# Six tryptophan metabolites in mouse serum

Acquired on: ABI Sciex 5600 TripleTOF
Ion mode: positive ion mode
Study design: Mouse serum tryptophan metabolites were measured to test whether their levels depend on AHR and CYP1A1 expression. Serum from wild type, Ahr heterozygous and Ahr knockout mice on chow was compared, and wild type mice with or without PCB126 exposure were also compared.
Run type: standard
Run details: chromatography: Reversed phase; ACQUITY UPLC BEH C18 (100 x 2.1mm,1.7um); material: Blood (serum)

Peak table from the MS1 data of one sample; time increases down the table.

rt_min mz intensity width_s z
15.89 811.1132 1.1e3 16 -
15.89 435.2976 9.8e2 13 -
15.93 800.6661 2.2e3 88 -
15.93 826.5522 2.0e3 18 -
15.93 897.1093 1.5e3 28 -
15.93 839.0539 1.1e3 34 -
15.93 406.8392 1.1e3 47 -
15.97 779.5745 2.9e3 215 -
15.97 788.5365 1.6e3 18 -
15.97 409.2562 1.1e3 70 -
16.02 798.5948 4.0e3 36 -
16.02 908.5038 1.6e3 67 -
16.02 755.5796 1.4e3 18 -
16.02 338.1733 9.9e2 18 -
16.02 843.9817 9.4e2 16 -
16.02 810.6788 9.2e2 21 -
16.02 816.8222 8.8e2 23 -
16.06 827.5582 2.0e3 26 -
16.06 420.7596 1.4e3 23 -
16.06 807.5758 1.2e3 10 -
16.06 808.0300 1.2e3 21 -
16.06 791.6164 1.0e3 44 -
16.06 896.0337 8.9e2 26 -
16.10 828.5710 1.8e3 60 -
16.10 385.2899 1.3e3 10 -
16.10 787.6848 1.0e3 28 -
16.15 747.6063 3.2e3 194 -
16.15 848.6081 1.7e3 28 1
16.15 794.6057 1.4e3 44 -
16.15 407.2555 1.1e3 54 -
16.15 443.3382 1.1e3 18 -
16.15 956.5187 9.7e2 26 -
16.15 391.3287 9.3e2 39 -
16.19 825.5508 1.6e3 16 -
16.19 784.1264 1.1e3 23 -
16.23 821.5908 1.2e3 26 -
16.23 816.5582 1.2e3 31 -
16.23 790.0388 1.2e3 83 -
16.23 423.2576 1.1e3 34 -
16.27 773.6176 2.3e3 28 -
